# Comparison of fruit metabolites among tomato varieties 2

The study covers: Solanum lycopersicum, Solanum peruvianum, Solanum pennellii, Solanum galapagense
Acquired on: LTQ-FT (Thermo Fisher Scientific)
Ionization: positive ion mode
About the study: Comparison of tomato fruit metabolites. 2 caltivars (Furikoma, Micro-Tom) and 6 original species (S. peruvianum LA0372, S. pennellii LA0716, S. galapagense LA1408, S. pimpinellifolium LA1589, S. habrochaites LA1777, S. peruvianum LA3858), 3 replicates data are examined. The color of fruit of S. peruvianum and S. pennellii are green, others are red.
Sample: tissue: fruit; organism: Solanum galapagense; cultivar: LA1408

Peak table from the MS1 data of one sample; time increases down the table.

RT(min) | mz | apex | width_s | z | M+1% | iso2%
45.07 | 379.043 | 1.1e4 | 21 | - | - | -
45.10 | 309.998 | 2.5e4 | 19 | - | - | -
45.10 | 541.617 | 1.2e4 | 48 | - | - | -
45.13 | 236.188 | 7.4e3 | 12 | - | - | -
45.13 | 1123.721 | 6.8e3 | 33 | - | - | -
45.13 | 377.033 | 5.2e3 | 14 | - | - | -
45.16 | 722.510 | 1.0e4 | 16 | - | - | -
45.21 | 279.159 | 2.6e4 | 16 | - | - | -
45.21 | 237.188 | 1.0e4 | 23 | - | - | -
45.21 | 609.310 | 8.9e3 | 30 | - | - | -
45.21 | 469.348 | 6.6e3 | 47 | - | - | -
45.24 | 540.939 | 1.6e4 | 21 | 3 | 75 | -
45.24 | 786.576 | 5.9e3 | 19 | - | - | -
45.27 | 249.206 | 1.9e4 | 63 | - | - | -
45.27 | 378.020 | 5.6e3 | 9 | - | - | -
45.30 | 784.556 | 2.8e4 | 14 | - | - | -
45.30 | 785.622 | 7.4e3 | 19 | - | - | -
45.30 | 811.383 | 6.9e3 | 21 | - | - | -
45.30 | 236.178 | 5.8e3 | 10 | - | - | -
45.39 | 835.538 | 1.0e4 | 31 | - | - | -
45.39 | 540.623 | 8.2e3 | 61 | 3 | 98 | -
45.42 | 381.036 | 2.8e4 | 19 | - | - | -
45.42 | 460.415 | 1.4e4 | 10 | - | - | -
45.42 | 785.609 | 1.3e4 | 46 | - | - | -
45.42 | 1253.538 | 1.1e4 | 10 | - | - | -
45.44 | 236.184 | 9.9e4 | 38 | - | - | -
45.44 | 309.998 | 2.6e4 | 19 | - | - | -
45.44 | 382.030 | 2.1e4 | 39 | - | - | -
45.53 | 784.568 | 4.7e4 | 406 | - | - | -
45.53 | 634.454 | 2.4e4 | 18 | - | - | -
45.53 | 327.272 | 1.3e4 | 21 | - | - | -
45.53 | 235.176 | 9.7e3 | 48 | - | - | -
45.53 | 609.240 | 8.6e3 | 33 | - | - | -
45.53 | 611.277 | 6.4e3 | 12 | - | - | -
45.56 | 830.558 | 1.9e4 | 45 | - | - | -
45.56 | 273.076 | 1.2e4 | 60 | - | - | -
45.56 | 785.555 | 9.5e3 | 19 | - | - | -
45.56 | 345.282 | 8.2e3 | 23 | - | - | -
45.59 | 1123.643 | 1.8e4 | 45 | - | - | -
45.59 | 610.296 | 1.3e4 | 80 | - | - | -
